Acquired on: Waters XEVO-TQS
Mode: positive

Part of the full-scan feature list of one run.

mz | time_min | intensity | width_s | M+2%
179.190 | 6.75 | 2.5e7 | 301 | -
178.678 | 6.75 | 1.8e7 | 304 | -
760.875 | 6.75 | 1.5e7 | 193 | -
402.099 | 6.75 | 1.3e7 | 35 | -
358.313 | 6.85 | 1.2e7 | 177 | -
798.831 | 6.85 | 1.1e7 | 22 | -
239.882 | 6.91 | 1.2e7 | 123 | -
761.259 | 6.91 | 1.0e7 | 104 | -
270.226 | 6.96 | 1.8e7 | 310 | -
270.290 | 6.96 | 1.3e7 | 244 | -
178.614 | 7.01 | 1.6e7 | 294 | -
178.998 | 7.07 | 2.6e7 | 304 | -
178.806 | 7.07 | 2.2e7 | 310 | -
178.742 | 7.07 | 2.0e7 | 301 | -
445.885 | 7.07 | 1.2e7 | 57 | -
490.437 | 7.12 | 1.2e7 | 35 | -
267.730 | 7.17 | 2.8e7 | 288 | -
269.970 | 7.17 | 2.8e7 | 282 | -
179.062 | 7.17 | 2.5e7 | 329 | -
267.602 | 7.17 | 2.5e7 | 282 | -
270.162 | 7.17 | 2.4e7 | 285 | -
178.870 | 7.17 | 2.3e7 | 313 | -
267.538 | 7.17 | 2.1e7 | 313 | -
401.971 | 7.17 | 1.2e7 | 123 | -
402.035 | 7.17 | 1.2e7 | 177 | -
751.018 | 7.17 | 1.1e7 | 133 | -
178.934 | 7.22 | 2.7e7 | 329 | -
533.709 | 7.22 | 1.2e7 | 22 | -
402.419 | 7.22 | 1.2e7 | 38 | -
267.666 | 7.28 | 2.7e7 | 282 | -
445.821 | 7.49 | 1.2e7 | 127 | -
161.905 | 7.54 | 1.3e7 | 142 | -
250.957 | 7.59 | 2.2e7 | 161 | -
710.502 | 7.59 | 1.2e7 | 98 | -
666.208 | 7.65 | 1.4e7 | 209 | -
446.397 | 7.65 | 1.2e7 | 51 | -
430.457 | 7.65 | 9.1e6 | 25 | -
250.445 | 7.70 | 1.4e7 | 111 | -
162.097 | 7.70 | 1.2e7 | 149 | -
343.846 | 7.70 | 9.6e6 | 51 | -
621.850 | 7.75 | 1.5e7 | 171 | -
117.729 | 7.75 | 1.3e7 | 89 | -
751.082 | 7.75 | 1.2e7 | 117 | -
250.829 | 7.80 | 2.2e7 | 155 | -
253.069 | 7.80 | 2.2e7 | 174 | -
252.877 | 7.80 | 2.2e7 | 190 | -
253.133 | 7.80 | 1.9e7 | 152 | -
252.621 | 7.80 | 1.9e7 | 142 | -
622.042 | 7.80 | 1.7e7 | 190 | -
252.557 | 7.80 | 1.7e7 | 136 | -
622.362 | 7.80 | 1.7e7 | 215 | -
341.861 | 7.80 | 1.6e7 | 136 | -
341.797 | 7.80 | 1.6e7 | 142 | -
252.493 | 7.80 | 1.6e7 | 120 | -
144.875 | 7.80 | 1.5e7 | 25 | -
710.118 | 7.80 | 1.4e7 | 212 | -
446.269 | 7.80 | 1.4e7 | 158 | -
144.811 | 7.80 | 1.4e7 | 57 | -
341.413 | 7.80 | 1.4e7 | 117 | -
445.885 | 7.80 | 1.3e7 | 101 | -
339.685 | 7.80 | 1.3e7 | 104 | -
339.813 | 7.80 | 1.2e7 | 120 | -
710.438 | 7.80 | 1.2e7 | 95 | -
339.941 | 7.80 | 1.2e7 | 108 | -
162.033 | 7.80 | 1.2e7 | 155 | -
534.285 | 7.86 | 2.0e7 | 225 | -
341.733 | 7.86 | 1.6e7 | 146 | -
161.969 | 7.86 | 1.3e7 | 127 | -
339.877 | 7.86 | 1.2e7 | 111 | -
144.939 | 7.86 | 1.2e7 | 104 | -
339.621 | 7.86 | 1.2e7 | 111 | -
609.945 | 7.86 | 9.8e6 | 19 | -
402.483 | 7.86 | 9.6e6 | 73 | -
118.177 | 7.91 | 2.0e7 | 108 | -
118.049 | 7.91 | 1.9e7 | 130 | -
578.324 | 7.91 | 1.9e7 | 237 | -
490.437 | 7.91 | 1.5e7 | 111 | -
577.812 | 7.91 | 1.5e7 | 212 | -
117.857 | 7.91 | 1.5e7 | 111 | -
342.053 | 7.91 | 1.4e7 | 139 | -
750.954 | 7.91 | 1.3e7 | 120 | -
622.554 | 7.91 | 1.3e7 | 85 | -
750.890 | 7.91 | 1.3e7 | 120 | -
750.762 | 7.91 | 1.1e7 | 101 | -
750.826 | 7.91 | 1.1e7 | 114 | -
754.474 | 7.91 | 9.5e6 | 66 | -
253.005 | 7.96 | 1.9e7 | 206 | -
534.157 | 7.96 | 1.8e7 | 234 | -
622.298 | 7.96 | 1.8e7 | 218 | -
341.605 | 7.96 | 1.6e7 | 130 | -
665.824 | 7.96 | 1.4e7 | 127 | -
251.213 | 7.96 | 1.4e7 | 114 | -
533.709 | 7.96 | 1.4e7 | 79 | -
339.749 | 7.96 | 1.2e7 | 127 | -
751.210 | 7.96 | 1.1e7 | 60 | -
251.277 | 7.96 | 1.0e7 | 22 | -
401.843 | 7.96 | 8.8e6 | 63 | -
250.765 | 8.02 | 2.1e7 | 190 | -
250.701 | 8.02 | 2.1e7 | 158 | -
341.989 | 8.02 | 1.5e7 | 133 | -
253.197 | 8.02 | 1.5e7 | 171 | -
489.733 | 8.02 | 1.3e7 | 123 | -
161.713 | 8.02 | 9.9e6 | 66 | -
750.634 | 8.02 | 9.7e6 | 28 | -
490.053 | 8.07 | 1.7e7 | 218 | -
341.541 | 8.07 | 1.5e7 | 133 | -
710.054 | 8.07 | 1.4e7 | 225 | -
709.925 | 8.07 | 1.2e7 | 171 | -
387.824 | 8.07 | 1.2e7 | 44 | -
162.161 | 8.07 | 1.1e7 | 123 | -
402.419 | 8.07 | 1.1e7 | 82 | -
343.718 | 8.07 | 9.6e6 | 54 | -
252.749 | 8.12 | 2.0e7 | 149 | -
250.573 | 8.12 | 1.8e7 | 180 | -
251.149 | 8.12 | 1.8e7 | 152 | -
118.305 | 8.12 | 1.7e7 | 123 | -
665.888 | 8.12 | 1.5e7 | 184 | -
709.990 | 8.12 | 1.3e7 | 171 | -
709.862 | 8.12 | 1.3e7 | 117 | -
754.218 | 8.12 | 1.2e7 | 120 | -
534.605 | 8.12 | 1.1e7 | 66 | -
269.458 | 8.12 | 1.1e7 | 22 | -
341.285 | 8.12 | 9.7e6 | 41 | -
145.003 | 8.12 | 9.0e6 | 54 | -
251.021 | 8.17 | 2.1e7 | 155 | -
252.941 | 8.17 | 2.1e7 | 149 | -
534.349 | 8.17 | 1.8e7 | 250 | -
490.309 | 8.17 | 1.7e7 | 190 | -
490.117 | 8.17 | 1.7e7 | 259 | -
490.373 | 8.17 | 1.6e7 | 190 | -
117.793 | 8.17 | 1.4e7 | 92 | -
339.493 | 8.17 | 1.0e7 | 85 | -
666.272 | 8.23 | 1.7e7 | 161 | -
710.246 | 8.23 | 1.6e7 | 161 | -
666.400 | 8.23 | 1.6e7 | 139 | -
666.016 | 8.23 | 1.5e7 | 190 | -
710.182 | 8.23 | 1.4e7 | 206 | -
161.841 | 8.23 | 1.1e7 | 133 | -
666.656 | 8.23 | 9.7e6 | 51 | -
578.132 | 8.28 | 1.9e7 | 212 | -
341.669 | 8.28 | 1.7e7 | 133 | -
402.099 | 8.28 | 1.4e7 | 117 | -
341.349 | 8.28 | 1.3e7 | 104 | -
341.477 | 8.28 | 1.3e7 | 130 | -
340.005 | 8.28 | 1.1e7 | 95 | -
709.733 | 8.28 | 1.1e7 | 63 | -
179.318 | 8.28 | 1.0e7 | 44 | -
180.983 | 8.28 | 9.6e6 | 47 | -
250.637 | 8.33 | 2.1e7 | 184 | -
118.113 | 8.33 | 2.0e7 | 117 | -
117.921 | 8.33 | 1.7e7 | 120 | -
446.141 | 8.33 | 1.3e7 | 142 | -
446.461 | 8.33 | 1.0e7 | 63 | -
622.618 | 8.33 | 1.0e7 | 82 | -
798.575 | 8.33 | 9.7e6 | 22 | -
489.989 | 8.38 | 1.9e7 | 196 | -
490.245 | 8.38 | 1.8e7 | 234 | -
252.429 | 8.38 | 1.2e7 | 89 | -
253.261 | 8.38 | 1.1e7 | 44 | -
578.644 | 8.38 | 9.9e6 | 38 | -
252.813 | 8.44 | 2.2e7 | 180 | -
578.004 | 8.44 | 1.9e7 | 209 | -
578.068 | 8.44 | 1.9e7 | 266 | -
534.221 | 8.44 | 1.7e7 | 250 | -
489.925 | 8.44 | 1.7e7 | 190 | -
533.837 | 8.44 | 1.6e7 | 165 | -
665.952 | 8.44 | 1.4e7 | 146 | -
446.205 | 8.44 | 1.3e7 | 146 | -
445.757 | 8.44 | 1.2e7 | 60 | -
666.592 | 8.44 | 1.1e7 | 51 | -
798.063 | 8.44 | 1.1e7 | 41 | -
430.329 | 8.44 | 7.9e6 | 25 | -
251.085 | 8.49 | 1.9e7 | 199 | -
534.029 | 8.49 | 1.8e7 | 253 | -
754.154 | 8.49 | 1.2e7 | 111 | -
144.875 | 8.49 | 8.6e6 | 35 | -
149.868 | 8.54 | 1.9e7 | 101 | -
149.932 | 8.54 | 1.9e7 | 95 | -
534.093 | 8.54 | 1.9e7 | 263 | -
250.509 | 8.54 | 1.7e7 | 136 | -
534.477 | 8.54 | 1.6e7 | 155 | -
446.397 | 8.54 | 1.3e7 | 60 | -
709.798 | 8.54 | 1.1e7 | 139 | -
754.026 | 8.54 | 1.1e7 | 95 | -
797.935 | 8.54 | 9.6e6 | 32 | -
754.538 | 8.54 | 8.9e6 | 28 | -
250.893 | 8.60 | 2.1e7 | 190 | -
578.196 | 8.60 | 2.0e7 | 199 | -
622.234 | 8.60 | 1.9e7 | 228 | -
578.388 | 8.60 | 1.8e7 | 218 | -
577.940 | 8.60 | 1.8e7 | 237 | -
533.965 | 8.60 | 1.8e7 | 228 | -
578.260 | 8.60 | 1.8e7 | 240 | -
533.901 | 8.60 | 1.7e7 | 177 | -
578.452 | 8.60 | 1.5e7 | 184 | -
710.310 | 8.60 | 1.5e7 | 158 | -
341.925 | 8.60 | 1.5e7 | 139 | -
666.464 | 8.60 | 1.5e7 | 117 | -
446.013 | 8.60 | 1.3e7 | 190 | -
577.748 | 8.60 | 1.3e7 | 158 | -
446.333 | 8.60 | 1.2e7 | 123 | -
578.580 | 8.60 | 1.2e7 | 111 | -
326.369 | 8.60 | 9.4e6 | 28 | -
252.685 | 8.65 | 1.8e7 | 196 | -
534.413 | 8.65 | 1.7e7 | 231 | -
118.241 | 8.65 | 1.7e7 | 117 | -
533.773 | 8.65 | 1.6e7 | 155 | -
489.797 | 8.65 | 1.5e7 | 168 | -
489.861 | 8.65 | 1.5e7 | 158 | -
754.090 | 8.65 | 1.4e7 | 79 | -
665.760 | 8.65 | 1.2e7 | 117 | -
710.374 | 8.65 | 1.2e7 | 142 | -
401.907 | 8.65 | 1.1e7 | 44 | -
798.127 | 8.65 | 1.0e7 | 66 | -
797.871 | 8.65 | 8.9e6 | 28 | -
150.253 | 8.70 | 2.1e7 | 101 | -
149.996 | 8.70 | 2.0e7 | 101 | -
117.985 | 8.70 | 1.8e7 | 123 | -
534.541 | 8.70 | 1.3e7 | 120 | -
754.410 | 8.70 | 1.1e7 | 76 | -
144.747 | 8.70 | 9.2e6 | 19 | -
150.189 | 8.75 | 2.1e7 | 95 | -
150.125 | 8.75 | 2.1e7 | 98 | -
149.804 | 8.75 | 1.9e7 | 98 | -
150.060 | 8.75 | 1.9e7 | 104 | -
150.317 | 8.75 | 1.9e7 | 95 | -
622.106 | 8.75 | 1.7e7 | 174 | -
150.381 | 8.75 | 1.7e7 | 76 | -
149.676 | 8.75 | 1.3e7 | 82 | -
490.565 | 8.75 | 1.1e7 | 35 | -
150.445 | 8.75 | 1.0e7 | 25 | -
753.898 | 8.75 | 9.6e6 | 82 | -
490.181 | 8.81 | 1.6e7 | 228 | -
622.490 | 8.81 | 1.5e7 | 161 | -
754.346 | 8.81 | 1.2e7 | 73 | -
666.528 | 8.81 | 1.2e7 | 89 | -
798.255 | 8.81 | 1.0e7 | 51 | -
584.277 | 8.81 | 8.2e6 | 35 | -
621.978 | 8.86 | 1.8e7 | 231 | -
577.876 | 8.86 | 1.7e7 | 180 | -
621.914 | 8.86 | 1.7e7 | 177 | -
622.170 | 8.86 | 1.6e7 | 215 | -
149.740 | 8.86 | 1.5e7 | 89 | -
666.144 | 8.86 | 1.5e7 | 165 | -
445.949 | 8.86 | 1.4e7 | 152 | -
490.501 | 8.86 | 1.2e7 | 108 | -
798.319 | 8.86 | 1.1e7 | 47 | -
622.682 | 8.86 | 1.0e7 | 51 | -
251.277 | 8.86 | 9.6e6 | 41 | -
622.426 | 8.91 | 1.7e7 | 199 | -
666.336 | 8.91 | 1.5e7 | 146 | -
578.516 | 8.91 | 1.3e7 | 152 | -
753.962 | 8.91 | 1.1e7 | 82 | -
269.458 | 8.91 | 8.3e6 | 25 | -
446.077 | 8.96 | 1.4e7 | 196 | -
533.645 | 8.96 | 9.4e6 | 35 | -
666.080 | 9.07 | 1.6e7 | 152 | -
684.002 | 9.28 | 1.3e8 | 161 | -
683.938 | 9.28 | 1.3e8 | 161 | -
683.810 | 9.28 | 1.3e8 | 158 | -
683.746 | 9.28 | 1.3e8 | 152 | -
684.195 | 9.28 | 1.3e8 | 22 | -
684.066 | 9.28 | 1.3e8 | 158 | -
683.874 | 9.28 | 1.3e8 | 155 | -
684.130 | 9.28 | 1.3e8 | 32 | -
683.682 | 9.28 | 1.3e8 | 22 | -
683.618 | 9.28 | 1.2e8 | 28 | -
683.554 | 9.28 | 1.2e8 | 25 | -
684.258 | 9.28 | 1.2e8 | 25 | -
684.450 | 9.28 | 1.2e8 | 22 | -
684.835 | 9.28 | 1.2e8 | 22 | -
684.322 | 9.28 | 1.1e8 | 158 | -
684.387 | 9.28 | 1.1e8 | 22 | -
684.643 | 9.28 | 1.1e8 | 22 | -
684.579 | 9.28 | 1.1e8 | 22 | -
684.899 | 9.28 | 1.1e8 | 22 | -
684.706 | 9.28 | 1.0e8 | 28 | -
684.514 | 9.28 | 1.0e8 | 25 | -
684.963 | 9.28 | 1.0e8 | 22 | -
684.771 | 9.28 | 1.0e8 | 25 | -
683.490 | 9.28 | 1.0e8 | 28 | -
685.091 | 9.28 | 1.0e8 | 28 | -
685.027 | 9.28 | 9.7e7 | 152 | -
685.155 | 9.28 | 9.4e7 | 32 | -
685.219 | 9.28 | 9.3e7 | 28 | -
685.987 | 9.28 | 8.5e7 | 25 | -
685.923 | 9.28 | 8.5e7 | 25 | -
685.859 | 9.28 | 8.5e7 | 28 | -
685.475 | 9.28 | 8.2e7 | 22 | -
685.411 | 9.28 | 8.1e7 | 22 | -
685.731 | 9.28 | 8.0e7 | 25 | -
685.283 | 9.28 | 7.9e7 | 158 | -
685.795 | 9.28 | 7.8e7 | 25 | -
685.603 | 9.28 | 7.8e7 | 136 | -
685.347 | 9.28 | 7.8e7 | 22 | -
686.051 | 9.28 | 7.8e7 | 25 | -
685.667 | 9.28 | 7.7e7 | 28 | -
685.539 | 9.28 | 7.4e7 | 32 | -
686.179 | 9.28 | 7.3e7 | 28 | -
686.115 | 9.28 | 7.3e7 | 32 | -
686.243 | 9.28 | 6.9e7 | 22 | -
683.426 | 9.28 | 6.7e7 | 25 | -
686.307 | 9.28 | 5.8e7 | 22 | -
686.371 | 9.28 | 5.0e7 | 158 | -
686.435 | 9.28 | 4.8e7 | 130 | -
686.499 | 9.28 | 4.7e7 | 25 | -
686.691 | 9.28 | 4.4e7 | 32 | -
686.563 | 9.28 | 4.2e7 | 28 | -
686.755 | 9.28 | 4.0e7 | 25 | -
686.627 | 9.28 | 4.0e7 | 22 | -
686.819 | 9.28 | 4.0e7 | 22 | -
686.947 | 9.28 | 4.0e7 | 32 | -
683.362 | 9.28 | 3.9e7 | 155 | -
686.883 | 9.28 | 3.8e7 | 22 | -
687.139 | 9.28 | 3.7e7 | 25 | -
687.011 | 9.28 | 3.6e7 | 32 | -
687.203 | 9.28 | 3.2e7 | 25 | -
687.267 | 9.28 | 3.0e7 | 22 | -
687.331 | 9.28 | 2.7e7 | 127 | -
687.395 | 9.28 | 2.4e7 | 63 | -
687.459 | 9.28 | 2.1e7 | 73 | -
687.779 | 9.28 | 2.1e7 | 13 | -
683.298 | 9.28 | 2.0e7 | 13 | -
687.907 | 9.28 | 1.9e7 | 16 | -
687.523 | 9.28 | 1.9e7 | 54 | -
688.099 | 9.28 | 1.8e7 | 22 | -
687.651 | 9.28 | 1.7e7 | 16 | -
687.715 | 9.28 | 1.7e7 | 25 | -
688.227 | 9.28 | 1.4e7 | 13 | -
687.843 | 9.33 | 1.9e7 | 16 | -
758.507 | 9.39 | 1.3e8 | 22 | -
758.443 | 9.39 | 1.3e8 | 22 | -
758.379 | 9.39 | 1.3e8 | 22 | -
758.315 | 9.39 | 1.3e8 | 22 | -
758.251 | 9.39 | 1.3e8 | 22 | -
758.187 | 9.39 | 1.3e8 | 28 | -
758.123 | 9.39 | 1.3e8 | 28 | -
758.059 | 9.39 | 1.3e8 | 28 | -
758.763 | 9.39 | 1.3e8 | 22 | -
758.699 | 9.39 | 1.3e8 | 22 | -
757.483 | 9.39 | 1.3e8 | 22 | -
757.547 | 9.39 | 1.3e8 | 22 | -
757.611 | 9.39 | 1.3e8 | 25 | -
757.675 | 9.39 | 1.3e8 | 28 | -
758.827 | 9.39 | 1.3e8 | 22 | -
758.635 | 9.39 | 1.3e8 | 22 | -
759.147 | 9.39 | 1.3e8 | 19 | -
759.083 | 9.39 | 1.3e8 | 22 | -
759.019 | 9.39 | 1.3e8 | 22 | -
758.955 | 9.39 | 1.3e8 | 22 | -
758.891 | 9.39 | 1.3e8 | 22 | -
757.995 | 9.39 | 1.3e8 | 28 | -
757.931 | 9.39 | 1.3e8 | 28 | -
757.739 | 9.39 | 1.3e8 | 28 | -
757.867 | 9.39 | 1.3e8 | 28 | -
758.571 | 9.39 | 1.3e8 | 22 | -
757.803 | 9.39 | 1.3e8 | 28 | -
759.979 | 9.39 | 1.3e8 | 19 | -
759.211 | 9.39 | 1.3e8 | 19 | -
759.851 | 9.39 | 1.3e8 | 22 | -
760.043 | 9.39 | 1.3e8 | 19 | -
759.659 | 9.39 | 1.3e8 | 22 | -
759.723 | 9.39 | 1.3e8 | 19 | -
759.275 | 9.39 | 1.3e8 | 19 | -
759.787 | 9.39 | 1.3e8 | 19 | -
759.595 | 9.39 | 1.3e8 | 19 | -
760.107 | 9.39 | 1.3e8 | 19 | -
760.171 | 9.39 | 1.3e8 | 19 | -
759.531 | 9.39 | 1.3e8 | 19 | -
759.915 | 9.39 | 1.3e8 | 19 | -
759.467 | 9.39 | 1.3e8 | 19 | -
759.403 | 9.39 | 1.2e8 | 22 | -
759.339 | 9.39 | 1.2e8 | 19 | -
757.419 | 9.39 | 1.2e8 | 19 | -
760.235 | 9.39 | 1.1e8 | 19 | -
760.299 | 9.39 | 1.0e8 | 19 | -
760.363 | 9.39 | 1.0e8 | 19 | -
760.427 | 9.39 | 9.0e7 | 19 | -
760.491 | 9.39 | 8.6e7 | 19 | -
760.555 | 9.39 | 8.4e7 | 19 | -
760.747 | 9.39 | 7.7e7 | 19 | -
760.683 | 9.39 | 7.6e7 | 19 | -
760.875 | 9.39 | 7.5e7 | 19 | -
760.619 | 9.39 | 7.4e7 | 19 | -
760.811 | 9.39 | 7.1e7 | 19 | -
757.355 | 9.39 | 7.0e7 | 22 | -
761.003 | 9.39 | 7.0e7 | 19 | -
760.939 | 9.39 | 6.8e7 | 19 | -
761.067 | 9.39 | 6.8e7 | 19 | -
761.195 | 9.39 | 6.4e7 | 19 | -
761.131 | 9.39 | 6.4e7 | 19 | -
761.323 | 9.39 | 5.2e7 | 19 | -
761.259 | 9.39 | 4.9e7 | 19 | -
761.387 | 9.39 | 4.5e7 | 19 | -
761.451 | 9.39 | 4.3e7 | 22 | -
757.291 | 9.39 | 4.2e7 | 19 | -
761.579 | 9.39 | 4.0e7 | 19 | -
761.835 | 9.39 | 3.8e7 | 19 | -
761.515 | 9.39 | 3.8e7 | 19 | -
761.771 | 9.39 | 3.7e7 | 19 | -
